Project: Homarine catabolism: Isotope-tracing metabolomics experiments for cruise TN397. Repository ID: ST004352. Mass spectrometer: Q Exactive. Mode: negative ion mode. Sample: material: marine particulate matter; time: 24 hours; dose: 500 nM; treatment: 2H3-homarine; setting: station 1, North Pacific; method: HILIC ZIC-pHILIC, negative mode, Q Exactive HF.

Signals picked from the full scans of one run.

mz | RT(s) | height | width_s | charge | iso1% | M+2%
94.9795 | 5 | 1.2e7 | 3 | - | - | -
80.9641 | 5 | 1.0e7 | 3 | - | - | -
68.0130 | 5 | 4.5e6 | 3 | - | - | -
86.0236 | 5 | 2.8e6 | 3 | - | - | -
98.0237 | 5 | 2.7e6 | 3 | - | - | -
75.0076 | 5 | 1.6e6 | 5 | - | - | -
74.0236 | 5 | 1.3e6 | 4 | - | - | -
99.0189 | 5 | 1.2e6 | 4 | - | - | -
65.9974 | 5 | 1.2e6 | 5 | - | - | -
69.0083 | 5 | 1.1e6 | 4 | - | - | -
96.0081 | 5 | 1.1e6 | 3 | - | - | -
116.9276 | 5 | 1.0e6 | 4 | - | - | -
111.0190 | 5 | 1.0e6 | 4 | - | - | -
125.0347 | 5 | 1.0e6 | 4 | - | - | -
113.0346 | 5 | 7.8e5 | 4 | - | - | -
114.0187 | 5 | 7.4e5 | 3 | - | - | -
100.0030 | 5 | 6.6e5 | 4 | - | - | -
112.9983 | 5 | 5.9e5 | 5 | - | - | -
101.0233 | 5 | 5.8e5 | 4 | - | - | -
128.0344 | 5 | 5.7e5 | 4 | - | - | -
84.0080 | 5 | 5.1e5 | 4 | - | - | -
100.0394 | 5 | 5.0e5 | 4 | - | - | -
83.0240 | 6 | 6.2e6 | 4 | - | - | -
109.0397 | 6 | 3.5e6 | 5 | - | - | -
122.0350 | 6 | 1.4e6 | 4 | - | - | -
82.0287 | 6 | 1.3e6 | 5 | - | - | -
148.0509 | 6 | 1.1e6 | 3 | 1 | 7 | -
136.0508 | 6 | 1.1e6 | 4 | - | - | -
93.0083 | 6 | 9.5e5 | 3 | - | - | -
97.0397 | 6 | 9.2e5 | 4 | - | - | -
90.0087 | 6 | 6.9e5 | 3 | - | - | -
137.0348 | 6 | 6.8e5 | 4 | - | - | -
124.0507 | 6 | 5.7e5 | 25 | - | - | -
119.0241 | 6 | 5.5e5 | 3 | - | - | -
209.9489 | 9 | 9.2e5 | 9 | 1 | 17 | 14
96.9687 | 10 | 4.6e6 | 25 | 1 | 1 | 38
121.0510 | 10 | 7.0e5 | 23 | - | - | -
131.0354 | 10 | 6.2e5 | 28 | - | - | -
118.0401 | 10 | 6.0e5 | 24 | - | - | -
86.0236 | 10 | 4.5e5 | 63 | - | - | -
61.9872 | 11 | 1.7e7 | 10 | - | - | -
61.0005 | 14 | 5.0e5 | 7 | - | - | -
61.0168 | 15 | 8.2e5 | 6 | - | - | -
81.0447 | 24 | 7.8e5 | 22 | - | - | -
80.9640 | 27 | 1.1e6 | 4 | - | - | -
61.0167 | 29 | 8.3e5 | 10 | - | - | -
80.9640 | 31 | 1.0e6 | 6 | - | - | -
61.9871 | 32 | 4.6e6 | 5 | - | - | -
61.9871 | 38 | 4.3e6 | 4 | - | - | -
61.0172 | 41 | 5.0e5 | 6 | - | - | -
81.0447 | 43 | 8.0e5 | 5 | - | - | -
80.9641 | 45 | 1.2e6 | 19 | - | - | -
98.9658 | 45 | 8.1e5 | 82 | - | - | -
61.9960 | 45 | 6.1e5 | 67 | - | - | -
81.0447 | 46 | 7.3e5 | 28 | - | - | -
124.0506 | 47 | 4.9e5 | 5 | - | - | -
91.0291 | 48 | 2.4e6 | 76 | - | - | -
120.0557 | 48 | 9.6e5 | 64 | - | - | -
107.0434 | 48 | 9.2e5 | 62 | - | - | -
105.0448 | 48 | 7.8e5 | 56 | - | - | -
121.0510 | 48 | 7.3e5 | 30 | - | - | -
76.9869 | 48 | 5.1e5 | 7 | - | - | -
61.0167 | 49 | 1.1e6 | 7 | - | - | -
123.0554 | 49 | 6.1e5 | 65 | - | - | -
61.0175 | 49 | 5.5e5 | 8 | - | - | -
157.0513 | 49 | 5.2e5 | 33 | - | - | -
61.9871 | 50 | 4.5e6 | 23 | - | - | -
61.0167 | 61 | 7.8e5 | 6 | - | - | -
61.0010 | 61 | 4.6e5 | 11 | - | - | -
61.9871 | 64 | 4.2e6 | 5 | - | - | -
80.9641 | 65 | 1.2e6 | 18 | - | - | -
61.9871 | 70 | 4.1e6 | 5 | - | - | -
120.0557 | 74 | 7.8e5 | 10 | - | - | -
298.9433 | 74 | 6.1e5 | 7 | - | - | -
61.9871 | 75 | 3.9e6 | 12 | - | - | -
80.9640 | 76 | 8.6e5 | 9 | - | - | -
301.0483 | 77 | 4.8e5 | 7 | 1 | 12 | -
293.1763 | 80 | 5.0e5 | 9 | 1 | 20 | -
199.1700 | 81 | 5.8e5 | 8 | 1 | 12 | -
237.0356 | 81 | 4.8e5 | 6 | - | - | -
223.0198 | 84 | 1.9e6 | 7 | 1 | 8 | -
162.9817 | 85 | 1.2e6 | 5 | - | - | -
209.0947 | 87 | 7.6e5 | 7 | 1 | 7 | -
157.1227 | 88 | 2.8e6 | 7 | 1 | 13 | -
171.1384 | 88 | 1.3e6 | 10 | 1 | 11 | -
61.0175 | 88 | 5.8e5 | 10 | - | - | -
96.9687 | 90 | 1.4e6 | 7 | - | - | -
212.0748 | 91 | 6.1e7 | 16 | 1 | 11 | 5
61.9871 | 91 | 4.5e6 | 34 | - | - | -
143.1069 | 91 | 1.0e6 | 6 | 1 | 10 | -
319.1401 | 91 | 5.3e5 | 7 | 1 | 22 | -
121.0510 | 92 | 1.2e6 | 7 | - | - | -
66.0085 | 92 | 1.1e6 | 4 | - | - | -
122.0350 | 92 | 9.5e5 | 6 | - | - | -
80.9641 | 92 | 9.0e5 | 29 | - | - | -
76.9869 | 92 | 7.9e5 | 6 | - | - | -
69.0083 | 92 | 4.9e5 | 6 | - | - | -
61.9960 | 93 | 7.1e5 | 75 | - | - | -
61.0006 | 93 | 5.7e5 | 19 | - | - | -
61.0167 | 94 | 1.0e6 | 6 | - | - | -
120.0557 | 95 | 1.1e6 | 17 | - | - | -
96.9687 | 96 | 1.4e6 | 15 | - | - | -
197.0816 | 99 | 5.8e5 | 7 | 1 | 10 | -
129.0912 | 99 | 5.5e5 | 6 | - | - | -
92.0243 | 102 | 1.8e6 | 9 | - | - | -
106.0400 | 103 | 2.7e7 | 42 | 1 | 5 | -
83.0240 | 103 | 4.1e6 | 60 | 1 | 4 | -
107.0353 | 103 | 4.1e6 | 45 | - | - | -
109.0397 | 103 | 3.3e6 | 18 | 1 | 6 | -
91.0291 | 103 | 3.1e6 | 45 | - | - | -
132.0558 | 103 | 2.1e6 | 41 | - | - | -
120.0557 | 103 | 1.4e6 | 16 | - | - | -
81.0447 | 103 | 1.2e6 | 19 | - | - | -
105.0448 | 103 | 1.2e6 | 7 | - | - | -
131.0354 | 103 | 1.1e6 | 12 | - | - | -
130.0401 | 103 | 1.0e6 | 21 | - | - | -
136.0507 | 103 | 9.3e5 | 9 | - | - | -
148.0509 | 103 | 8.5e5 | 44 | - | - | -
124.0507 | 103 | 8.3e5 | 25 | - | - | -
123.0554 | 103 | 8.2e5 | 45 | - | - | -
118.0401 | 103 | 8.0e5 | 28 | - | - | -
147.0668 | 103 | 7.7e5 | 41 | 1 | 9 | -
134.0351 | 103 | 7.6e5 | 41 | - | - | -
111.0554 | 103 | 7.4e5 | 45 | - | - | -
122.0350 | 103 | 7.0e5 | 30 | - | - | -
171.0670 | 103 | 6.4e5 | 21 | - | - | -
159.0669 | 103 | 6.4e5 | 38 | 1 | 12 | -
96.0557 | 103 | 6.0e5 | 41 | - | - | -
90.0087 | 103 | 5.8e5 | 38 | - | - | -
107.0241 | 103 | 5.6e5 | 40 | - | - | -
138.0664 | 103 | 5.1e5 | 45 | - | - | -
93.0083 | 103 | 4.7e5 | 38 | - | - | -
108.0557 | 103 | 4.7e5 | 44 | - | - | -
227.0925 | 105 | 8.9e5 | 8 | 1 | 12 | -
105.0448 | 106 | 8.7e5 | 11 | - | - | -
121.0509 | 106 | 7.5e5 | 4 | 1 | 8 | -
82.0399 | 107 | 1.9e6 | 44 | 1 | 4 | -
92.0243 | 107 | 1.6e6 | 22 | - | - | -
82.0287 | 107 | 7.6e5 | 36 | - | - | -
110.0349 | 107 | 6.8e5 | 31 | - | - | -
61.0166 | 108 | 1.0e6 | 5 | - | - | -
159.0840 | 110 | 1.3e6 | 8 | 1 | 12 | -
115.0754 | 111 | 1.2e6 | 7 | 1 | 7 | -
135.9442 | 117 | 5.0e5 | 77 | - | - | -
61.0174 | 119 | 5.5e5 | 6 | - | - | -
61.0007 | 119 | 5.3e5 | 34 | - | - | -
120.0557 | 120 | 1.2e6 | 23 | 1 | 6 | -
121.0510 | 120 | 8.5e5 | 45 | - | - | -
135.0443 | 121 | 6.9e5 | 5 | - | - | -
61.9872 | 123 | 4.2e6 | 10 | - | - | -
76.9869 | 123 | 9.3e5 | 4 | - | - | -
215.1181 | 125 | 5.2e5 | 12 | - | - | -
81.0447 | 126 | 8.6e5 | 51 | - | - | -
101.0597 | 131 | 8.8e5 | 6 | - | - | -
61.9871 | 132 | 4.1e6 | 36 | - | - | -
61.0175 | 132 | 5.9e5 | 6 | - | - | -
91.0210 | 134 | 5.6e6 | 5 | - | - | -
109.0096 | 134 | 1.2e6 | 5 | - | - | -
61.0166 | 134 | 1.0e6 | 5 | - | - | -
136.0507 | 135 | 7.9e5 | 35 | 1 | 12 | -
122.0350 | 135 | 6.9e5 | 18 | - | - | -
121.0285 | 137 | 4.4e6 | 4 | 1 | 7 | 1
209.0453 | 137 | 1.1e6 | 4 | 1 | 13 | -
208.1103 | 137 | 9.0e5 | 5 | 2 | 37 | -
265.1297 | 137 | 8.1e5 | 5 | - | - | -
109.0397 | 138 | 2.7e6 | 74 | - | - | -
92.0243 | 138 | 1.7e6 | 16 | 1 | 5 | -
145.0512 | 138 | 1.3e6 | 38 | - | - | -
178.0266 | 138 | 1.1e6 | 4 | 2 | 15 | -
105.0448 | 138 | 1.0e6 | 25 | - | - | -
130.0401 | 138 | 9.7e5 | 16 | 1 | 9 | -
133.0510 | 138 | 9.4e5 | 42 | 1 | 7 | -
118.0401 | 138 | 7.7e5 | 13 | 1 | 6 | -
157.0513 | 138 | 7.1e5 | 25 | - | - | -
124.0507 | 138 | 6.1e5 | 128 | - | - | -
357.0621 | 138 | 5.8e5 | 3 | - | - | -
186.0780 | 138 | 4.7e5 | 40 | - | - | -
207.1025 | 139 | 4.7e5 | 5 | 2 | 25 | -
96.9687 | 139 | 1.1e6 | 7 | - | - | -
87.0440 | 139 | 9.8e5 | 7 | - | - | -
85.0284 | 139 | 5.1e5 | 13 | - | - | -
80.9641 | 145 | 1.0e6 | 57 | - | - | -
96.9687 | 152 | 1.2e6 | 19 | - | - | -
135.9442 | 158 | 6.3e5 | 42 | - | - | -
61.9871 | 165 | 3.9e6 | 5 | - | - | -
61.0166 | 167 | 9.4e5 | 7 | - | - | -
96.9687 | 168 | 1.2e6 | 7 | - | - | -
61.0174 | 168 | 4.8e5 | 4 | - | - | -
61.9871 | 170 | 3.8e6 | 9 | - | - | -
132.0558 | 171 | 1.2e6 | 19 | - | - | -
105.0448 | 171 | 7.8e5 | 52 | - | - | -
80.9640 | 172 | 8.1e5 | 5 | - | - | -
80.9640 | 182 | 9.3e5 | 11 | - | - | -
61.0175 | 188 | 4.6e5 | 7 | - | - | -
61.9871 | 189 | 3.9e6 | 8 | - | - | -
61.0166 | 189 | 9.7e5 | 5 | - | - | -
80.9640 | 189 | 8.0e5 | 11 | - | - | -
81.0447 | 192 | 9.0e5 | 43 | - | - | -
122.0350 | 192 | 5.3e5 | 33 | - | - | -
76.9869 | 192 | 4.7e5 | 9 | - | - | -
96.9687 | 193 | 9.0e5 | 14 | - | - | -
82.0399 | 194 | 1.6e6 | 9 | - | - | -
136.0507 | 196 | 6.3e5 | 66 | - | - | -
80.9640 | 199 | 8.3e5 | 9 | - | - | -
61.0166 | 203 | 9.2e5 | 6 | - | - | -
96.9687 | 205 | 9.7e5 | 9 | - | - | -
82.0399 | 211 | 1.8e6 | 38 | - | - | -
107.0434 | 211 | 9.5e5 | 59 | - | - | -
105.0448 | 211 | 8.3e5 | 19 | - | - | -
122.0350 | 211 | 4.7e5 | 16 | - | - | -
96.9687 | 213 | 9.3e5 | 11 | - | - | -
61.9871 | 214 | 3.9e6 | 26 | - | - | -
80.9640 | 216 | 9.1e5 | 17 | - | - | -
61.0175 | 219 | 5.4e5 | 8 | - | - | -
107.0433 | 220 | 9.8e5 | 12 | - | - | -
122.0350 | 220 | 4.8e5 | 29 | - | - | -
96.9687 | 223 | 1.0e6 | 4 | - | - | -
61.0166 | 224 | 6.2e5 | 16 | - | - | -
61.0006 | 224 | 6.1e5 | 40 | - | - | -
96.9687 | 227 | 9.3e5 | 20 | - | - | -
120.0557 | 228 | 1.1e6 | 100 | - | - | -
105.0448 | 228 | 7.9e5 | 24 | - | - | -
61.9871 | 234 | 4.5e6 | 24 | - | - | -
80.9641 | 240 | 8.3e5 | 19 | - | - | -
61.0167 | 243 | 1.1e6 | 5 | - | - | -
82.0399 | 244 | 1.7e6 | 14 | - | - | -
81.0447 | 244 | 7.0e5 | 12 | - | - | -
61.0175 | 245 | 5.7e5 | 8 | - | - | -
66.0085 | 249 | 6.2e5 | 11 | - | - | -
122.0349 | 249 | 4.7e5 | 4 | - | - | -
126.9040 | 252 | 1.1e6 | 4 | - | - | -
61.0167 | 252 | 7.0e5 | 5 | - | - | -
91.0291 | 254 | 2.3e6 | 93 | - | - | -
132.0558 | 254 | 1.6e6 | 74 | - | - | -
107.0434 | 254 | 1.1e6 | 34 | - | - | -
105.0448 | 254 | 8.8e5 | 28 | - | - | -
92.0243 | 255 | 1.5e6 | 120 | - | - | -
124.0506 | 255 | 5.4e5 | 9 | - | - | -
109.0397 | 258 | 2.3e6 | 36 | - | - | -
110.0349 | 258 | 6.3e5 | 130 | - | - | -
126.9041 | 259 | 2.4e6 | 10 | - | - | -
61.0007 | 260 | 5.6e5 | 30 | - | - | -
80.9640 | 262 | 9.4e5 | 24 | - | - | -
255.2332 | 263 | 7.2e5 | 432 | - | - | -
61.9871 | 264 | 4.0e7 | 16 | 1 | 0 | 1
91.0291 | 264 | 2.0e6 | 16 | - | - | -
124.0507 | 265 | 5.1e5 | 7 | - | - | -
81.0447 | 266 | 7.9e5 | 35 | - | - | -
76.9869 | 267 | 9.3e5 | 4 | - | - | -
80.9640 | 268 | 8.4e5 | 5 | - | - | -
61.0174 | 272 | 4.9e5 | 8 | - | - | -
82.0399 | 273 | 1.1e6 | 6 | - | - | -
96.9687 | 274 | 8.6e5 | 87 | - | - | -
80.9641 | 275 | 8.3e5 | 22 | - | - | -
135.9442 | 276 | 8.5e5 | 135 | - | - | -
249.9768 | 276 | 7.1e5 | 444 | - | - | -
61.9960 | 276 | 6.9e5 | 290 | - | - | -
82.0399 | 279 | 1.8e6 | 20 | - | - | -
66.0086 | 279 | 5.5e5 | 10 | - | - | -
61.0167 | 281 | 1.0e6 | 7 | - | - | -
71.0127 | 282 | 2.1e6 | 45 | - | - | -
91.0291 | 287 | 1.8e6 | 22 | - | - | -
81.0447 | 297 | 6.4e5 | 5 | - | - | -
61.9871 | 300 | 4.7e6 | 20 | - | - | -
120.0557 | 300 | 1.0e6 | 14 | - | - | -
121.0510 | 300 | 9.1e5 | 25 | - | - | -
105.0448 | 300 | 8.5e5 | 24 | - | - | -
124.0507 | 300 | 6.6e5 | 39 | - | - | -
61.0173 | 302 | 7.8e5 | 9 | - | - | -
91.0291 | 305 | 2.3e6 | 8 | 1 | 6 | -
92.0243 | 305 | 1.3e6 | 26 | - | - | -
122.0350 | 305 | 4.8e5 | 68 | - | - | -
61.0166 | 306 | 9.4e5 | 5 | - | - | -
89.0233 | 307 | 2.9e6 | 62 | - | - | -
135.9442 | 307 | 8.3e5 | 86 | - | - | -
66.0085 | 309 | 6.6e5 | 14 | - | - | -
134.0463 | 313 | 1.1e6 | 30 | - | - | -
92.0243 | 315 | 1.4e6 | 6 | - | - | -
81.0447 | 315 | 9.5e5 | 46 | - | - | -
91.0291 | 316 | 2.0e6 | 22 | - | - | -
107.0434 | 316 | 9.5e5 | 27 | 1 | 4 | -
105.0448 | 316 | 7.3e5 | 20 | - | - | -
61.0175 | 316 | 6.9e5 | 8 | - | - | -
61.0166 | 318 | 1.2e6 | 5 | - | - | -
93.0003 | 319 | 7.5e5 | 13 | - | - | -
76.9869 | 322 | 5.3e5 | 5 | - | - | -
248.9734 | 323 | 3.0e7 | 469 | - | - | -
61.9871 | 323 | 4.5e6 | 7 | - | - | -
80.9641 | 323 | 1.2e6 | 60 | - | - | -
61.0008 | 324 | 5.9e5 | 12 | - | - | -
61.0175 | 327 | 7.9e5 | 8 | - | - | -
82.0399 | 329 | 1.9e6 | 17 | - | - | -
91.0290 | 330 | 1.7e6 | 4 | - | - | -
105.0448 | 331 | 6.9e5 | 5 | - | - | -
283.2646 | 335 | 5.3e5 | 397 | 1 | 25 | -
82.0287 | 338 | 6.9e5 | 27 | - | - | -
124.0506 | 338 | 5.2e5 | 26 | - | - | -
61.0007 | 339 | 5.5e5 | 19 | - | - | -
124.0507 | 344 | 6.4e5 | 8 | - | - | -
122.0350 | 344 | 5.8e5 | 12 | - | - | -
65.0133 | 347 | 1.8e6 | 61 | - | - | -
105.0448 | 347 | 8.5e5 | 13 | - | - | -
136.0507 | 347 | 6.9e5 | 15 | 1 | 7 | -
132.0558 | 348 | 1.5e6 | 18 | - | - | -
120.0557 | 348 | 1.0e6 | 21 | - | - | -
61.9871 | 355 | 4.2e6 | 60 | - | - | -
61.0167 | 355 | 9.6e5 | 16 | - | - | -
81.0447 | 358 | 7.5e5 | 12 | - | - | -
91.0291 | 363 | 2.2e6 | 48 | - | - | -
105.0448 | 363 | 7.7e5 | 10 | - | - | -
136.0507 | 363 | 6.3e5 | 13 | - | - | -
61.0174 | 366 | 4.8e5 | 13 | - | - | -
80.9641 | 370 | 1.1e6 | 12 | - | - | -
76.9689 | 370 | 7.0e5 | 164 | - | - | -
61.0167 | 372 | 8.8e5 | 5 | - | - | -
82.0399 | 376 | 2.0e6 | 15 | - | - | -
92.0243 | 376 | 1.4e6 | 30 | - | - | -
124.0506 | 376 | 8.1e5 | 7 | - | - | -
107.0433 | 376 | 7.7e5 | 5 | - | - | -
66.0085 | 376 | 7.3e5 | 10 | - | - | -
136.0507 | 376 | 6.9e5 | 10 | - | - | -
139.0584 | 381 | 6.7e5 | 23 | 1 | 11 | -
76.9689 | 384 | 6.6e5 | 5 | - | - | -
61.9871 | 387 | 4.2e6 | 94 | - | - | -
135.9442 | 389 | 8.1e5 | 13 | - | - | -
61.0175 | 390 | 4.9e5 | 7 | - | - | -
107.0353 | 401 | 7.1e6 | 4 | 1 | 4 | -
83.0240 | 401 | 6.7e6 | 4 | 1 | 4 | -
82.0399 | 401 | 4.2e6 | 4 | 1 | 3 | -
109.0397 | 401 | 3.3e6 | 20 | - | - | -
121.0510 | 401 | 2.2e6 | 4 | - | - | -
66.0086 | 401 | 1.7e6 | 4 | - | - | -
145.0512 | 401 | 1.5e6 | 5 | - | - | -
120.0557 | 401 | 1.2e6 | 24 | - | - | -
92.0243 | 401 | 1.1e6 | 18 | 1 | 5 | -
68.0130 | 401 | 1.1e6 | 5 | - | - | -
136.0507 | 401 | 1.1e6 | 5 | - | - | -
124.0507 | 401 | 1.0e6 | 4 | - | - | -
81.0447 | 401 | 1.0e6 | 45 | - | - | -
134.0351 | 401 | 9.9e5 | 5 | - | - | -
111.0554 | 401 | 9.6e5 | 4 | - | - | -
163.0619 | 401 | 8.3e5 | 5 | 1 | 10 | -
131.0354 | 401 | 8.1e5 | 7 | - | - | -
122.0350 | 401 | 8.0e5 | 5 | - | - | -
97.0397 | 401 | 6.9e5 | 4 | - | - | -
118.0401 | 401 | 6.8e5 | 25 | - | - | -
150.0665 | 401 | 6.7e5 | 5 | - | - | -
108.0193 | 401 | 5.8e5 | 4 | - | - | -
135.0667 | 401 | 5.7e5 | 4 | - | - | -
138.0664 | 401 | 5.5e5 | 4 | - | - | -
175.0620 | 401 | 5.4e5 | 5 | - | - | -
84.0192 | 401 | 4.7e5 | 4 | - | - | -
76.9689 | 402 | 5.8e5 | 4 | - | - | -
124.9904 | 404 | 1.2e6 | 12 | - | - | -
128.0344 | 410 | 3.6e6 | 22 | - | - | -
135.9442 | 410 | 6.9e5 | 22 | - | - | -
107.0353 | 412 | 5.0e6 | 7 | 1 | 4 | -
91.0291 | 412 | 2.5e6 | 17 | - | - | -
132.0558 | 412 | 1.8e6 | 14 | 1 | 9 | 3
121.0510 | 412 | 1.4e6 | 13 | 1 | 5 | -
92.0243 | 412 | 1.4e6 | 28 | - | - | -
145.0512 | 412 | 1.3e6 | 8 | - | - | -
81.0447 | 412 | 1.1e6 | 8 | - | - | -
66.0086 | 412 | 9.1e5 | 5 | - | - | -
118.0401 | 412 | 9.0e5 | 9 | - | - | -
123.0554 | 412 | 8.5e5 | 16 | 1 | 6 | -
134.0351 | 412 | 8.4e5 | 14 | - | - | -
133.0510 | 412 | 8.0e5 | 16 | 1 | 6 | -
148.0508 | 412 | 7.8e5 | 13 | - | - | -
107.0434 | 412 | 7.8e5 | 27 | 1 | 7 | 16
105.0448 | 412 | 7.7e5 | 28 | - | - | -
131.0354 | 412 | 7.7e5 | 13 | - | - | -
147.0668 | 412 | 5.7e5 | 15 | - | - | -
108.0557 | 412 | 5.3e5 | 4 | - | - | -
157.0513 | 412 | 5.1e5 | 16 | - | - | -
175.0620 | 412 | 4.9e5 | 5 | - | - | -
171.0671 | 412 | 4.5e5 | 14 | - | - | -
108.0193 | 412 | 4.5e5 | 15 | - | - | -
61.0166 | 413 | 9.2e5 | 6 | - | - | -
81.0447 | 421 | 6.6e5 | 105 | - | - | -
61.0008 | 430 | 6.0e5 | 21 | - | - | -
96.9687 | 431 | 8.5e5 | 61 | - | - | -
166.0537 | 434 | 2.5e6 | 522 | - | - | -
135.9442 | 443 | 5.9e5 | 85 | - | - | -
91.0290 | 446 | 1.7e6 | 4 | - | - | -
61.0167 | 448 | 7.3e5 | 8 | - | - | -
75.0076 | 449 | 1.9e6 | 14 | 1 | 3 | -
109.0397 | 451 | 2.0e6 | 33 | - | - | -
122.0350 | 451 | 5.2e5 | 42 | - | - | -
91.0291 | 452 | 1.7e6 | 6 | - | - | -
121.0510 | 452 | 1.1e6 | 5 | - | - | -
120.0557 | 452 | 8.6e5 | 17 | - | - | -
134.0351 | 452 | 5.8e5 | 19 | - | - | -
91.0291 | 456 | 1.4e6 | 4 | - | - | -
105.0448 | 456 | 6.9e5 | 59 | - | - | -
80.9640 | 457 | 8.8e5 | 36 | - | - | -
61.0166 | 460 | 6.6e5 | 9 | - | - | -
76.9869 | 466 | 4.8e5 | 10 | - | - | -
61.0176 | 469 | 5.8e5 | 4 | - | - | -
61.0167 | 476 | 1.3e6 | 5 | - | - | -
